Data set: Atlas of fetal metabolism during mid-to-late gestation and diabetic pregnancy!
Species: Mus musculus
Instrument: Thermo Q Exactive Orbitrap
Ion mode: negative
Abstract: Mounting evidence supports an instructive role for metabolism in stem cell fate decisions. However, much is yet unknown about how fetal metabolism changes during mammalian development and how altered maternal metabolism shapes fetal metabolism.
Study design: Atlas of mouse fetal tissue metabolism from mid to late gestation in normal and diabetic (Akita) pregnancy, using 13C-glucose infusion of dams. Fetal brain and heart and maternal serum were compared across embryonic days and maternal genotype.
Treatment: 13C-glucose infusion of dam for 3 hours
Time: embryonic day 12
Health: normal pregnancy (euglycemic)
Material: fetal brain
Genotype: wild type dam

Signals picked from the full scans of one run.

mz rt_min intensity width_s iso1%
166.0640 0.27 1.4e4 14 -
182.9417 0.49 1.6e4 48 -
94.9913 0.61 1.3e4 41 -
182.9557 0.66 9.0e4 41 -
183.0296 0.72 6.7e4 20 -
166.0598 0.72 2.1e4 54 -
185.0283 0.72 2.0e4 48 -
166.1110 0.72 1.7e4 48 -
166.0641 0.72 1.6e4 27 -
182.9866 0.78 8.3e4 38 -
184.9886 0.84 3.4e4 44 -
184.9365 0.84 1.4e4 64 -
183.0266 1.00 7.6e4 24 -
167.0522 1.07 2.1e4 57 -
184.8935 1.12 2.9e4 57 -
166.0601 1.12 2.2e4 24 -
343.0618 1.17 1.7e4 58 -
182.9558 1.23 9.0e4 17 -
182.9977 1.23 2.8e4 24 -
182.9373 1.29 1.0e5 22 -
182.9457 1.34 3.9e4 30 -
773.5306 1.39 2.3e5 26 -
784.5101 1.39 2.3e5 15 -
332.1723 1.39 1.7e5 15 -
882.5209 1.39 1.5e5 12 -
911.5603 1.39 1.4e5 15 -
862.5561 1.39 1.4e5 12 -
772.5257 1.44 2.1e5 31 -
890.5531 1.44 1.7e5 11 -
892.5665 1.44 1.6e5 43 -
881.5147 1.44 1.5e5 12 -
736.4893 1.44 1.4e5 22 -
909.5466 1.44 1.3e5 12 -
465.3022 1.44 1.2e5 22 -
745.4998 1.44 1.0e5 12 -
847.5849 1.49 2.6e5 46 62
681.2932 1.49 2.5e5 22 -
121.3208 1.49 2.2e5 20 -
250.1437 1.49 2.1e5 22 -
326.1455 1.49 1.9e5 17 -
337.3101 1.49 1.8e5 22 -
678.2931 1.49 1.7e5 31 -
373.1675 1.49 1.6e5 17 -
337.1824 1.49 1.4e5 17 -
742.5355 1.49 1.4e5 31 -
255.2096 1.53 2.7e5 26 -
267.2318 1.53 2.5e5 26 -
371.2782 1.53 2.4e5 20 -
309.1715 1.53 2.0e5 26 -
339.3247 1.53 1.9e5 14 -
307.2743 1.53 1.6e5 26 -
284.1382 1.53 1.6e5 22 -
183.0095 1.53 1.5e5 17 -
377.1988 1.53 1.4e5 22 -
814.5196 1.53 1.4e5 34 -
896.5956 1.53 1.4e5 34 -
182.8966 1.53 1.0e5 52 -
91.1756 1.53 9.5e4 28 -
270.2065 1.58 2.6e5 23 -
235.1691 1.58 2.3e5 31 -
585.5071 1.58 2.3e5 14 -
239.2001 1.58 2.3e5 20 -
91.2422 1.58 2.2e5 22 -
335.1849 1.58 1.8e5 31 -
301.2374 1.58 1.8e5 14 -
240.0578 1.58 1.7e5 22 -
429.1533 1.58 1.6e5 20 -
714.5056 1.58 1.6e5 34 -
305.2468 1.58 1.5e5 19 -
77.4767 1.58 1.3e5 17 -
524.2965 1.62 2.6e5 23 -
243.1953 1.62 2.6e5 14 -
283.3264 1.62 2.4e5 22 -
765.5130 1.62 2.3e5 29 -
183.1373 1.62 2.3e5 14 -
528.2698 1.62 2.1e5 23 -
372.2736 1.62 2.1e5 28 -
225.1845 1.62 2.0e5 23 -
303.1982 1.62 1.9e5 22 -
197.1530 1.62 1.8e5 14 -
332.2345 1.62 1.8e5 17 -
373.2939 1.62 1.8e5 20 -
249.0764 1.62 1.7e5 23 -
223.0269 1.62 1.7e5 28 -
249.1482 1.62 1.6e5 14 -
403.3048 1.62 1.6e5 26 -
325.1636 1.62 1.5e5 28 -
774.5391 1.62 1.5e5 26 -
70.3167 1.62 1.4e5 20 -
352.3206 1.62 1.4e5 23 -
309.2781 1.62 1.1e5 19 -
740.5198 1.62 1.1e5 46 -
320.0402 1.67 2.6e5 12 -
145.0488 1.67 2.6e5 20 -
157.0997 1.67 2.4e5 12 -
313.2368 1.67 2.2e5 23 -
311.2214 1.67 2.2e5 20 -
256.1001 1.67 2.1e5 20 -
431.3356 1.67 2.0e5 28 -
157.0697 1.67 2.0e5 12 -
390.2479 1.67 2.0e5 20 -
278.1958 1.67 1.8e5 26 -
88.0610 1.67 1.3e5 31 -
767.5231 1.71 2.7e5 37 -
323.2686 1.71 2.5e5 26 -
341.2426 1.71 2.3e5 23 -
199.1325 1.71 2.3e5 23 -
481.2443 1.71 2.2e5 26 65
894.5807 1.71 1.6e5 37 -
226.1798 1.71 1.6e5 18 -
239.1276 1.71 1.6e5 20 -
182.1170 1.71 1.2e5 29 -
201.1485 1.71 1.2e5 20 -
478.2912 1.77 2.7e5 26 -
373.2326 1.77 2.1e5 23 -
201.1230 1.77 2.0e5 20 -
482.2513 1.77 1.9e5 34 53
157.1439 1.77 1.8e5 15 -
436.2811 1.77 1.7e5 18 -
306.2056 1.77 1.7e5 17 -
227.1275 1.77 1.5e5 26 -
358.1855 1.77 1.4e5 15 -
278.3001 1.77 1.4e5 15 -
393.2758 1.77 1.3e5 37 -
823.5765 1.77 1.1e5 26 -
197.1167 1.77 8.9e4 12 -
184.1327 1.82 2.5e5 20 -
185.1167 1.82 2.5e5 20 -
580.3220 1.82 2.5e5 18 -
143.1250 1.82 2.0e5 12 -
285.2054 1.82 1.8e5 23 -
604.3229 1.82 1.6e5 23 -
255.1778 1.82 1.5e5 17 -
309.2166 1.82 1.4e5 15 -
409.2338 1.82 1.3e5 23 -
155.0697 1.82 1.3e5 17 -
796.5523 1.82 1.1e5 48 -
433.1485 1.82 9.3e4 15 -
99.0435 1.82 8.8e4 20 -
280.3291 1.86 2.2e5 20 -
554.3062 1.86 1.9e5 18 -
415.1380 1.86 1.8e5 20 -
163.1112 1.86 1.6e5 18 -
213.1118 1.86 1.6e5 14 -
253.0707 1.86 1.5e5 17 -
313.1180 1.86 1.4e5 11 -
528.2908 1.86 1.4e5 12 -
257.1383 1.86 1.4e5 14 -
208.1328 1.86 1.3e5 29 -
468.2364 1.86 1.1e5 23 -
224.1278 1.91 1.6e5 26 -
169.0853 1.91 1.4e5 29 -
344.2424 1.91 1.1e5 12 -
336.0354 1.96 2.4e5 8 -
127.0747 1.96 2.4e5 14 -
199.0961 1.96 2.0e5 11 -
213.1595 1.96 1.9e5 8 -
145.0853 1.96 1.7e5 11 -
183.1011 1.96 1.5e5 14 -
238.1263 1.96 1.5e5 23 -
194.9871 1.96 1.3e5 11 -
201.1117 1.96 1.2e5 20 -
218.0478 1.96 1.1e5 17 -
183.0279 1.96 8.7e4 54 -
238.1072 1.96 8.6e4 159 -
227.0912 1.96 8.2e4 11 -
241.1068 1.96 7.5e4 20 -
184.0963 2.01 2.5e5 14 -
149.0590 2.01 2.4e5 9 -
241.1432 2.01 2.2e5 26 -
187.0960 2.01 1.8e5 20 -
173.0803 2.01 1.8e5 11 -
185.0803 2.01 1.7e5 29 -
311.1849 2.01 1.6e5 17 -
189.1117 2.01 1.5e5 14 -
336.1219 2.01 1.4e5 11 -
201.0754 2.01 1.3e5 15 -
278.1055 2.01 1.2e5 11 -
205.1065 2.01 1.2e5 17 -
152.0699 2.01 1.1e5 17 -
170.0807 2.01 7.9e4 58 -
231.0860 2.01 6.9e4 20 -
188.0913 2.10 1.9e5 45 -
172.9898 2.10 1.4e5 18 -
229.1431 2.10 5.8e4 71 -
187.0595 2.10 4.4e4 64 -
310.1282 2.10 4.4e4 46 -
215.0547 2.10 4.0e4 49 -
91.0204 2.20 2.4e5 27 -
242.0059 2.20 1.3e5 18 -
214.9866 2.20 1.2e5 18 -
206.0208 2.20 9.8e4 24 -
184.0598 2.20 7.8e4 83 -
665.2988 2.20 7.3e4 21 -
200.0913 2.20 5.4e4 46 -
121.0081 2.25 2.1e5 18 -
186.1416 2.25 6.5e4 31 -
189.0290 2.25 6.5e4 15 -
149.0261 2.25 5.5e4 40 -
125.0955 2.25 4.9e4 52 -
